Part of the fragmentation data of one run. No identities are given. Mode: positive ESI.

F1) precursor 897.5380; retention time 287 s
355.2637[100]
373.2747[75]
356.2675[21]
374.2747[19]
391.2884[11]
407.2794[7]
799.5737[7]
781.5574[6]
763.5547[5]
245.1532[5]
357.2659[5]
353.2417[5]
295.2242[5]
371.2533[4]
800.5749[4]
173.1238[4]
313.2149[4]
408.2941[4]
764.5435[4]
337.2491[4]
275.1997[4]
375.2775[3]
293.2137[3]
406.2723[3]
407.2073[3]
527.2040[3]
369.2676[3]
213.1683[3]
487.2893[3]
227.1797[3]
131.0885[3]
862.5238[3]
642.8473[3]
207.1416[3]
391.1124[3]
897.5311[3]

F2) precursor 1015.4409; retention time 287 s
527.2006[100]
917.4709[43]
528.2055[39]
545.2116[23]
918.4824[21]
429.2346[20]
1015.4477[20]
413.2649[18]
373.2711[11]
447.2451[11]
355.2673[10]
819.5247[9]
411.2200[8]
919.4615[7]
465.2556[7]
397.3156[6]
546.2145[6]
412.2249[6]
994.5108[6]
448.2413[5]
999.4910[5]
880.5186[5]
374.2778[5]
430.2372[5]
529.2095[5]
533.2335[5]
416.3241[5]
415.3290[4]
408.3153[4]
446.3102[4]
443.2276[4]
492.1688[4]
509.1927[4]
533.2847[4]
446.2447[4]
620.2473[4]

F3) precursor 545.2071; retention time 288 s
429.3033[100]
545.2122[30]
527.2033[27]
430.3039[23]
411.2908[22]
429.2501[16]
528.2091[13]
543.1692[12]
373.2769[12]
543.2985[11]
393.2834[10]
509.1922[10]
355.2650[8]
187.1531[8]
356.2697[7]
543.3414[7]
223.1786[7]
507.4986[7]
393.2090[7]
508.2796[7]
341.2475[6]
483.3180[6]
465.2635[6]
147.1159[6]
501.8842[6]
340.2313[6]
364.2600[6]
119.0859[5]
447.2384[5]
447.3178[5]
149.1354[5]
193.1327[5]
341.1684[5]
463.3150[5]
204.1087[5]
411.2255[5]

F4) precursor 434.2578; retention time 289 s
432.2389[100]
434.2582[68]
416.2426[58]
146.0283[38]
295.2282[34]
414.2346[32]
293.2120[28]
155.1083[19]
296.2362[18]
244.1413[17]
432.1600[13]
155.0884[13]
239.1761[13]
355.2613[13]
100.0209[11]
432.3453[11]
207.1414[11]
311.2260[11]
109.0975[10]
169.1050[10]
121.1025[10]
201.1494[10]
264.1279[10]
398.2318[10]
415.2265[10]
319.2023[9]
419.1913[9]
415.2858[9]
122.0262[9]
137.1345[9]
386.2671[9]
381.2220[9]
400.2234[9]
282.2585[8]
133.1004[8]
274.1933[8]

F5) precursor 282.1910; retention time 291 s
85.0274[100]
83.0859[47]
105.0000[43]
221.1728[35]
162.1124[34]
244.1437[33]
144.1049[28]
265.2501[27]
86.9878[25]
124.0317[22]
141.0912[21]
272.1898[21]
89.0581[21]
97.0962[21]
237.2216[21]
86.0298[20]
120.1567[19]
195.1778[19]
263.1627[19]
178.1445[19]
136.0869[18]
157.1205[18]
264.1772[18]
121.0634[17]
251.1865[17]
189.1274[17]
143.0705[16]
219.1931[16]
237.1539[16]
258.1637[16]
241.1084[16]
261.1186[16]

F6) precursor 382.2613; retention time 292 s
382.2600[100]
380.2094[11]
221.1541[10]
323.1837[9]
380.2378[7]
347.2257[7]
141.0899[7]
187.1108[6]
137.0956[6]
224.1699[5]
199.1463[5]
363.1843[5]
175.1484[5]
366.2029[4]
139.1083[4]
367.2093[4]
327.2243[4]
269.1742[4]
345.2100[4]
364.2263[4]
99.0819[4]
205.1674[4]
271.1588[4]
95.0836[4]
141.0689[4]
372.2563[4]
116.0785[4]
130.0820[4]
133.0597[4]
115.0360[3]
145.0662[3]
225.1982[3]
263.1713[3]
324.6635[3]
363.2270[3]
248.1568[3]

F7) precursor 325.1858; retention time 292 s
325.1830[100]
307.1726[40]
147.1144[14]
279.1873[12]
263.1633[12]
111.0772[12]
99.0796[10]
83.0817[8]
208.0944[8]
85.0996[7]
177.1304[7]
76.0207[7]
151.1096[7]
199.0799[7]
92.0547[6]
161.1312[6]
222.1164[6]
323.1527[6]
210.1139[6]
259.1690[6]
266.1895[6]
312.1401[6]
80.0568[6]
202.1549[6]
291.2405[6]
235.1557[6]
278.1434[6]
323.1917[6]
124.1191[5]
129.0943[5]
314.3891[5]
179.0531[5]
201.7736[5]
245.1593[5]
260.2015[5]
285.2910[5]

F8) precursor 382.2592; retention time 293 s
382.2622[100]
221.1569[15]
380.2483[10]
81.0687[9]
323.1909[7]
123.0812[6]
301.2169[6]
144.0992[6]
173.0930[6]
137.0931[6]
380.2044[6]
187.0493[6]
207.1092[5]
338.1778[5]
298.2222[5]
119.0818[5]
372.6747[5]
248.1548[5]
271.0915[5]
193.0956[4]
366.7291[4]
110.0763[4]
283.8967[4]
350.7404[4]
347.2177[4]
278.1275[4]
362.1342[4]
362.2761[4]
98.9747[4]
105.0683[4]
230.0367[4]
158.0879[4]
199.0907[4]
200.1687[4]
210.0770[4]
99.0793[4]

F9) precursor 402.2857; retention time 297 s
402.2838[100]
85.0266[12]
259.1922[11]
400.2162[11]
369.2429[10]
121.0979[6]
297.2059[6]
387.2556[6]
400.6830[5]
177.1661[4]
157.1002[4]
132.1016[4]
351.2314[4]
241.1890[4]
269.1905[4]
158.0521[4]
273.1726[3]
147.1185[3]
327.2696[3]
364.2473[3]
195.1782[3]
193.1058[3]
365.2187[3]
171.1179[3]
201.1280[3]
82.0675[3]
325.1998[3]
269.1494[3]
135.1160[3]
285.1681[3]
382.3152[3]
191.1439[3]
384.2222[3]
400.1743[3]
115.0613[3]
193.1270[3]

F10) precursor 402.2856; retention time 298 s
402.2873[100]
387.2526[73]
369.2372[55]
400.2127[49]
351.2377[46]
259.1915[27]
320.2349[26]
141.0930[23]
85.0274[21]
382.3177[21]
167.1035[19]
235.0912[18]
273.1708[18]
157.0962[18]
213.1268[16]
145.0876[16]
215.1095[16]
225.1276[15]
309.1888[15]
215.1283[15]
272.2028[15]
400.3004[15]
144.1067[14]
164.0335[14]
387.2224[14]
149.0945[14]
256.1745[14]
305.1736[14]
216.1183[13]
220.1767[13]
171.1141[13]
347.2205[13]
326.1752[13]
189.1095[12]
186.1042[12]
366.2570[12]

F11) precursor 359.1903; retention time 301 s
359.1885[100]
277.2163[88]
121.0994[32]
95.0806[24]
261.2145[22]
357.2496[22]
279.2266[21]
173.1355[21]
135.1164[21]
107.0845[19]
133.0998[19]
97.0633[17]
278.2210[17]
357.1977[16]
151.1064[16]
161.1352[15]
122.1033[15]
195.1374[15]
262.2368[15]
295.2347[14]
275.1909[14]
223.1655[13]
320.1570[13]
83.0479[12]
203.0894[12]
213.1694[12]
215.1645[12]
149.1248[12]
257.1809[12]
95.0156[11]
101.0591[11]
177.0829[11]
231.2095[11]
208.1089[11]
247.2041[11]
305.1725[11]

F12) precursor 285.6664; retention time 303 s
272.1570[100]
215.1208[90]
224.1279[88]
242.1360[83]
260.1461[75]
251.1415[60]
206.1149[47]
233.1339[41]
254.1481[21]
197.1117[15]
191.1032[14]
196.1136[14]
164.0760[12]
233.0926[12]
83.0838[11]
263.1483[11]
101.0135[11]
178.0966[11]
252.1355[11]
269.1486[10]
185.0452[10]
154.0841[9]
269.1847[9]
158.0274[8]
85.0984[8]
185.1334[8]
240.8710[8]
279.1284[8]
171.0864[8]
255.2097[8]
95.0844[7]
167.0480[7]
150.0636[7]
207.0568[7]
181.0495[7]
195.0776[7]

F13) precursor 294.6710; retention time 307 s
279.2304[100]
131.9754[90]
113.9617[77]
119.0825[69]
151.1083[66]
131.0869[62]
233.0807[61]
154.9984[56]
223.1028[55]
199.1494[52]
183.0967[51]
251.1918[51]
205.0605[49]
221.1008[49]
84.0804[48]
132.0929[48]
209.1291[46]
244.1238[46]
249.1586[45]
272.1742[45]
169.1018[44]
181.1036[44]
152.1287[41]
181.0318[41]
227.1171[41]
85.0626[40]
93.0663[40]
214.1072[39]
83.0840[38]
213.0255[38]
133.0617[37]
232.1134[37]
121.0989[35]
206.1409[35]
209.1000[35]
225.1635[35]

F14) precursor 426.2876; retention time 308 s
426.2867[100]
147.1167[18]
355.2678[18]
391.2938[16]
247.1730[15]
373.2785[15]
371.2684[13]
374.2809[12]
372.2540[12]
389.2705[11]
407.2802[10]
353.2439[10]
424.2061[9]
327.2645[9]
424.2451[9]
156.1396[8]
211.1459[8]
261.1489[8]
163.1144[8]
254.2183[8]
278.0089[8]
79.0539[8]
135.1139[7]
408.2819[7]
140.1034[7]
393.2756[7]
159.0774[7]
255.1720[7]
356.2640[7]
354.2523[7]
189.1673[6]
277.2244[6]
143.0957[6]
160.0608[6]
217.0753[6]
357.2786[6]

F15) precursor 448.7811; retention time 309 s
446.3481[100]
447.2421[55]
355.2660[39]
429.2286[33]
145.1019[24]
446.2622[22]
161.1317[22]
373.2831[21]
401.2458[20]
437.2770[17]
175.1159[15]
419.2655[15]
395.2952[14]
413.3024[14]
337.2507[14]
273.2287[14]
429.3044[14]
215.1815[13]
147.1154[12]
405.2297[12]
203.1074[12]
430.2342[12]
237.1645[12]
446.2243[12]
221.2263[12]
352.1212[12]
411.2948[11]
437.8003[11]
173.1300[11]
281.2231[11]
81.0672[10]
355.2091[10]
411.2652[10]
200.1328[10]
371.2634[10]
436.2681[10]

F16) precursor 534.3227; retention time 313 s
534.3201[100]
531.2997[7]
515.2690[6]
465.2470[6]
429.2301[5]
517.3098[5]
173.1295[5]
244.1311[5]
515.3223[5]
124.0372[4]
411.2084[4]
229.1254[4]
321.2382[4]
513.2624[4]
519.3112[4]
99.0410[3]
532.3425[3]
398.2647[3]
319.2262[3]
467.1572[3]
395.2419[3]
491.2885[3]
514.2010[3]
131.0496[3]
447.2607[3]
531.3625[3]
240.1160[3]
337.2484[3]
516.3433[3]
224.0987[3]
333.2433[3]
125.0932[3]
230.1526[3]
293.2087[3]
357.2664[3]
470.3045[3]

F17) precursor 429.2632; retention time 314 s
429.2576[100]
427.2501[18]
427.2773[16]
374.2772[14]
389.2703[14]
251.1853[14]
413.3040[14]
293.2197[13]
99.0797[12]
391.2914[12]
373.2719[11]
83.0872[10]
411.3009[10]
85.0268[9]
203.1943[9]
410.2650[9]
414.3034[9]
95.0817[9]
116.0678[9]
279.2367[9]
239.1629[8]
311.1216[8]
355.2622[8]
355.2930[8]
213.1664[8]
353.2484[8]
109.0605[7]
411.2033[7]
213.1187[7]
151.1012[7]
409.2018[7]
159.1153[7]
230.1637[7]
237.1452[7]
393.2679[7]
357.2193[6]

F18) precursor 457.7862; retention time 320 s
456.2405[100]
201.1466[99]
298.2383[99]
418.2495[59]
403.2519[57]
321.2414[55]
427.2589[54]
455.2613[54]
375.3031[50]
239.1786[48]
299.2437[48]
277.2172[43]
325.2360[42]
137.0990[41]
437.2891[41]
147.0677[39]
353.0376[37]
125.0951[35]
85.0273[34]
252.1979[34]
189.1675[34]
442.2708[34]
193.1256[33]
283.7369[33]
427.1961[33]
419.2444[32]
374.2900[31]
436.2824[31]
235.1356[30]
347.2628[30]
143.1218[29]
314.7118[29]
339.2473[29]
455.3447[29]
293.2141[28]
455.2987[28]

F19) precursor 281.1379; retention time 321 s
281.1358[100]
149.0977[34]
253.1443[20]
238.1773[19]
121.1012[17]
83.0427[14]
133.1001[12]
237.1459[12]
259.0941[11]
87.0308[11]
201.0830[11]
257.0814[11]
122.0261[10]
167.1423[10]
194.1573[10]
263.1552[10]
219.1891[9]
261.1474[9]
263.1306[9]
195.1710[9]
96.0874[8]
139.1158[8]
142.0780[8]
252.0087[8]
149.1369[7]
81.0685[7]
172.9485[7]
197.1890[7]
261.2203[7]
204.1756[7]
247.0231[6]
187.0371[6]
277.1756[6]
151.1022[6]
207.1391[6]
149.0234[4]

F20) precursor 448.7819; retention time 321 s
446.2698[100]
447.2427[90]
446.7813[84]
400.2049[81]
411.2948[53]
429.2395[53]
437.2951[49]
81.0700[42]
135.0875[40]
199.1498[39]
137.0435[36]
367.2225[35]
410.7570[32]
356.2574[31]
419.2665[31]
431.2568[31]
348.2553[30]
320.1340[30]
355.2642[30]
395.2739[29]
409.7253[29]
159.0772[29]
213.1295[29]
297.1812[28]
241.1234[28]
185.1330[26]
432.2613[26]
433.2929[25]
311.1993[25]
369.2636[25]
431.1991[24]
423.1682[24]
446.3618[24]
186.1158[23]
317.2045[23]
413.2999[22]

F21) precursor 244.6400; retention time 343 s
242.1385[100]
224.1276[75]
233.1306[64]
215.1232[35]
145.1052[13]
239.1764[11]
123.1236[10]
225.1663[9]
203.0588[9]
97.9935[8]
170.0761[8]
225.1229[8]
206.1120[8]
224.1003[8]
183.0855[7]
164.0668[7]
210.1157[7]
160.0668[7]
181.0653[7]
185.1276[7]
142.0760[7]
242.0974[7]
81.0684[6]
97.9683[6]
195.0486[6]
213.1625[6]
224.0824[6]
185.0928[6]
196.0975[6]
234.1315[6]
197.1023[6]

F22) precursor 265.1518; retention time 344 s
242.1355[100]
224.1257[94]
233.1272[62]
226.1263[23]
215.1219[22]
92.9339[12]
206.1133[12]
195.0571[11]
234.1291[11]
169.0727[10]
226.8366[10]
171.0709[9]
222.1168[9]
133.1071[9]
196.0918[9]
263.1411[9]
135.0430[9]
185.0909[9]
177.0415[9]
107.0858[8]
252.0990[8]
253.0743[8]
229.1250[8]
241.1818[7]
258.1143[7]
161.1362[7]
215.7918[7]
129.0676[7]
149.0670[7]
221.1116[7]
131.0016[6]
225.1323[6]
254.1319[6]

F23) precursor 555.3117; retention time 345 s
555.3123[100]
455.3146[16]
333.2079[9]
85.0260[7]
553.3425[5]
144.0997[5]
456.3229[5]
183.0702[4]
552.3342[4]
357.2780[3]
171.1215[3]
164.0354[3]
293.2094[3]
277.1896[2]
130.0833[2]
279.2169[2]
427.2726[2]
102.0536[2]
472.3088[2]
273.1775[2]
132.0933[2]
189.1672[2]
329.0122[2]
133.0974[2]
131.0690[2]
147.1160[2]
269.1535[2]
275.1133[2]
223.1137[2]
128.0661[2]
551.6511[2]
131.0463[2]
213.1636[2]
249.8756[2]
133.0608[2]
521.3199[2]

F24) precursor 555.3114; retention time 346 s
555.3094[100]
455.3190[17]
333.2093[11]
456.3214[10]
122.0259[6]
85.0272[5]
130.0852[4]
81.0686[4]
553.3070[4]
537.3042[4]
105.0674[4]
189.1647[4]
175.1163[4]
426.2705[3]
274.1936[3]
457.3094[3]
534.2934[3]
552.3486[3]
193.1195[3]
298.2473[3]
205.1588[3]
431.2401[3]
144.1017[3]
536.3397[3]
131.0683[3]
301.2064[3]
133.0995[3]
163.1120[3]
231.1763[3]
187.1049[3]
276.1795[3]
421.2732[3]
201.1502[3]
291.2001[2]
552.3124[2]
93.0704[2]

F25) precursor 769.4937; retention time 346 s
373.2740[100]
355.2665[85]
279.2296[26]
356.2664[20]
337.2521[14]
173.1209[14]
159.1184[12]
391.2944[11]
365.1644[10]
767.4395[9]
342.2012[9]
410.2161[9]
193.1252[8]
407.1940[8]
738.4416[8]
268.1469[8]
290.2203[8]
199.1517[8]
591.7258[8]
277.1887[8]
406.1758[8]
363.2199[8]
374.2849[8]
335.1758[7]
350.1660[7]
766.4462[7]
161.1063[7]
388.2173[7]
400.1929[7]
662.6591[7]
410.2432[7]
189.1047[7]
356.2000[7]
420.2902[7]
415.1896[7]
455.2233[7]

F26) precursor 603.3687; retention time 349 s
603.3702[100]
130.0508[4]
601.3461[4]
119.0853[3]
144.1020[3]
600.3760[3]
381.2660[2]
246.1505[2]
279.2321[2]
319.2259[2]
310.1685[2]
313.2308[2]
122.0259[2]
411.2591[2]
487.3601[2]
137.0979[2]
486.2892[2]
167.1434[2]
193.1259[2]
601.4000[2]
384.2962[2]
137.1338[2]
139.0796[2]
175.1519[2]
293.2010[2]
405.1446[2]
475.3313[2]
586.2601[2]
525.3867[2]
147.1160[2]
255.2146[2]
261.2186[2]
550.3602[2]
587.3992[2]
441.7850[2]
435.3375[1]

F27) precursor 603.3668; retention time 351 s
603.3680[100]
600.3813[7]
601.3476[7]
601.3981[5]
279.2325[5]
294.2219[5]
143.0730[4]
164.0371[4]
199.1340[4]
565.2936[4]
381.2673[4]
600.3375[4]
578.3177[4]
523.3026[4]
589.3084[4]
415.1970[3]
309.1480[3]
392.2274[3]
125.0944[3]
211.1457[3]
289.1734[3]
498.2805[3]
446.2911[3]
157.0662[3]
200.1479[3]
189.1128[3]
590.3791[3]
285.2119[3]
293.2091[3]
297.2033[3]
113.0617[3]
223.1815[3]
151.1128[2]
171.1293[2]
295.1961[2]
434.3168[2]

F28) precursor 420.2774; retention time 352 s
420.2803[100]
402.2687[27]
277.2197[12]
263.2373[11]
321.2465[10]
403.2711[10]
418.3408[9]
122.0266[8]
149.1348[8]
121.1006[7]
418.2589[7]
281.2492[7]
417.3382[6]
245.2317[6]
147.1148[6]
341.2757[6]
297.2173[6]
323.2573[6]
357.2771[5]
339.2537[5]
223.1682[5]
131.0894[4]
185.1542[4]
257.0849[4]
279.2335[4]
385.2474[4]
83.0827[4]
137.1340[4]
179.1786[4]
293.2150[4]
342.2693[4]
95.0830[4]
262.1087[4]
99.0429[4]
237.1519[4]
383.2378[4]

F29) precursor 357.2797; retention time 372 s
357.2816[100]
161.1309[13]
201.1660[13]
175.1478[13]
321.2585[12]
81.0676[10]
121.1008[10]
221.1561[10]
261.1868[9]
119.0831[8]
147.1179[8]
189.1644[8]
135.1193[8]
297.2038[8]
85.0250[8]
215.1815[7]
95.0850[7]
162.1337[6]
301.2257[6]
163.0764[6]
243.2121[6]
257.2266[5]
319.2376[5]
149.1331[5]
195.1367[5]
343.2287[5]
275.2023[5]
309.2068[5]
323.2396[5]
355.1808[5]
167.1088[5]
188.1484[5]
133.0998[5]
109.1051[4]
83.0830[4]
161.0971[4]

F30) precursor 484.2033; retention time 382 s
461.1887[100]
397.2293[21]
479.1985[19]
462.1926[14]
443.1776[13]
379.2143[13]
482.2884[10]
369.1955[9]
379.1184[9]
463.1908[9]
465.2738[8]
481.2678[8]
461.1281[7]
124.0397[7]
277.2213[6]
463.3439[6]
247.0826[6]
333.1736[5]
261.0495[5]
283.1238[5]
307.1856[5]
81.0690[5]
482.3334[5]
251.0967[5]
165.0891[5]
90.0570[5]
363.2496[5]
449.3258[4]
450.2812[4]
99.0796[4]
291.0899[4]
351.1812[4]
307.0880[4]
307.2583[4]
420.2567[4]
465.1917[4]

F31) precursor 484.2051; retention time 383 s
461.1878[100]
462.1879[28]
443.1808[17]
397.2220[16]
379.2126[16]
479.2033[13]
351.1844[11]
379.1139[10]
124.0390[9]
444.1719[9]
461.1412[8]
247.0846[8]
377.0945[8]
369.1958[7]
225.0831[7]
315.0763[7]
99.0816[6]
297.2488[6]
297.0645[6]
482.2876[6]
431.2865[6]
231.0895[5]
315.1600[5]
137.1349[5]
398.2144[5]
135.0776[5]
193.1262[5]
412.2304[5]
241.1154[5]
147.1174[5]
333.1804[5]
137.0653[4]
336.1124[4]
433.3038[4]
156.8855[4]
361.1017[4]

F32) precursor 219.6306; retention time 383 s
208.1212[100]
203.1123[26]
194.1120[23]
107.0860[22]
199.1292[22]
217.1326[22]
185.1063[19]
176.1013[19]
143.0539[18]
187.0952[17]
200.1372[17]
208.0625[15]
158.0845[15]
217.1741[15]
166.0781[14]
109.1069[13]
179.0777[13]
196.1224[13]
131.0002[13]
172.9577[13]
155.1038[12]
211.0646[12]
79.0495[12]
163.1082[11]
201.1154[11]
93.0618[9]
214.0871[9]
217.8179[9]
128.9857[9]
208.0948[9]
201.0800[8]
207.0544[8]

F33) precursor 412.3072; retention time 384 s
412.3093[100]
410.2896[28]
191.1788[24]
119.0860[20]
107.0837[20]
85.0285[18]
95.0867[18]
393.2562[18]
379.2944[17]
349.2353[16]
263.1726[16]
364.2257[16]
135.1162[14]
247.1445[14]
185.0944[14]
392.2555[14]
102.0925[12]
205.1316[12]
81.0637[12]
125.0996[12]
130.0739[11]
250.1516[11]
253.1529[11]
209.0354[11]
133.1077[11]
175.0807[11]
224.1265[11]
293.2296[11]
109.1054[10]
357.2351[10]
209.1827[10]
289.2067[10]
376.1956[10]
400.2281[10]
410.2462[10]
296.1832[9]

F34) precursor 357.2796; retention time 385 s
357.2800[100]
121.1007[21]
175.1487[19]
161.1360[16]
215.1803[16]
321.2526[15]
135.1180[15]
95.0850[14]
107.0826[14]
339.2750[14]
105.0719[12]
83.0844[11]
142.1587[11]
129.0721[11]
193.1243[11]
355.2598[11]
147.1161[10]
167.0740[10]
235.1728[10]
189.1646[10]
195.1402[9]
119.0830[9]
123.1180[9]
145.0925[9]
189.0609[9]
247.1692[9]
275.2053[9]
77.0052[8]
84.0794[8]
267.2160[8]
272.0938[8]
280.1959[8]
109.1026[8]
201.1714[8]
211.1355[8]
263.2379[8]

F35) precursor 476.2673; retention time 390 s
119.0856[100]
415.2126[94]
476.2639[65]
135.0825[50]
281.1392[20]
120.0899[20]
377.2249[17]
416.2255[17]
206.1022[14]
415.1431[14]
474.3274[13]
331.2172[12]
203.1454[12]
277.2169[11]
465.2397[10]
462.3276[10]
264.2679[9]
285.2328[9]
189.1740[9]
282.1342[9]
398.2927[9]
137.0391[9]
204.0915[8]
130.0564[8]
233.1206[8]
277.3434[8]
474.2975[8]
153.0932[7]
473.2633[7]
187.1150[7]
276.2014[7]
295.1215[7]
347.2194[7]
191.1103[7]
243.1737[7]
357.1908[7]

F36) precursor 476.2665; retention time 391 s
119.0858[100]
415.2143[56]
476.2654[28]
416.2188[21]
135.0806[14]
473.2879[9]
145.0664[8]
474.3097[8]
309.2090[7]
221.1611[7]
394.2673[7]
276.1992[7]
225.1381[7]
137.0465[6]
347.2171[6]
171.1193[6]
223.1670[6]
293.2091[6]
153.1271[6]
282.1454[6]
409.1553[6]
149.1306[6]
161.0950[6]
329.2457[6]
461.3407[6]
139.0477[5]
459.3093[5]
106.0678[5]
135.1185[5]
141.0757[5]
93.0671[5]
317.6905[5]
458.3205[5]
123.9333[5]
164.0172[5]
207.1527[5]

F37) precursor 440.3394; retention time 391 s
438.1995[100]
438.3236[90]
440.3379[62]
437.1965[14]
151.1116[11]
85.0268[8]
350.2199[7]
144.1017[6]
279.2295[6]
303.1171[5]
424.2540[5]
277.2132[5]
307.2709[5]
438.5378[5]
303.2349[5]
131.0836[4]
119.0861[4]
341.2898[4]
323.2628[4]
217.1974[4]
273.1361[4]
173.1323[4]
189.1107[4]
163.1144[3]
133.0663[3]
135.1163[3]
162.1140[3]
161.1317[3]
245.2206[3]
95.0839[3]
137.1314[3]
259.2025[3]
263.1634[3]
352.2385[3]
93.0680[3]
147.1168[3]

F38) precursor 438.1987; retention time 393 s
438.1998[100]
383.2970[15]
351.2235[12]
83.0839[10]
277.2139[9]
145.1002[8]
151.1103[8]
85.0250[8]
400.2538[8]
125.1026[7]
144.1039[7]
321.2525[7]
95.0850[7]
352.2397[6]
379.2450[6]
171.1165[6]
235.1306[6]
132.0107[5]
385.3065[5]
391.1836[5]
436.2852[5]
112.9956[5]
243.1004[5]
419.3227[5]
161.1355[5]
305.2574[5]
159.1176[5]
257.7562[5]
184.1394[5]
289.2107[5]
382.2470[5]
417.2685[5]
421.2621[5]
436.0789[5]
187.1018[4]
133.0999[4]

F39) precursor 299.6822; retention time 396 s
256.1519[100]
265.1592[67]
247.1481[35]
280.2636[33]
268.1602[31]
220.1323[16]
223.1355[15]
229.1353[15]
133.1049[12]
183.1058[11]
215.1176[11]
238.1391[11]
254.2062[10]
259.1724[9]
160.9603[9]
203.0735[8]
147.1189[8]
274.1606[8]
230.1470[8]
255.0949[7]
187.1128[7]
127.1489[7]
286.1729[7]
223.1706[7]
233.1435[7]
265.8445[7]
263.1260[6]
281.1839[6]
171.1320[6]
219.1333[6]
266.1561[6]
217.1656[6]
155.0879[5]
280.1987[5]
95.0812[5]

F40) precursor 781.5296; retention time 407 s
357.2800[100]
307.2642[64]
358.2840[17]
375.2911[14]
308.2678[14]
339.2711[6]
767.5795[6]
261.2231[4]
195.1391[4]
215.1802[4]
275.2007[4]
247.1684[4]
135.1158[3]
393.2996[3]
221.1550[3]
149.1347[3]
376.2957[3]
189.1638[3]
243.2121[3]
235.1697[2]
207.1385[2]
261.1854[2]
163.1504[2]
223.1712[2]
181.1231[2]
133.0994[2]
263.2005[2]
229.1915[2]
249.1869[2]
147.1168[2]
167.1068[2]
177.1621[2]
193.1243[2]
201.1672[2]
244.2157[1]
321.2580[1]

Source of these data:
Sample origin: Mus musculus
Acquired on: maXis
This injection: strain: C57Bl/6; health: obese no IgA; extract: ethanol-water (9:1); material: feces; genotype: Iga knockout; antibiotics: none; time: 11 months; treatment: high-fat diet; method: reverse phase C18, ESI positive, maXis Impact HD
Title: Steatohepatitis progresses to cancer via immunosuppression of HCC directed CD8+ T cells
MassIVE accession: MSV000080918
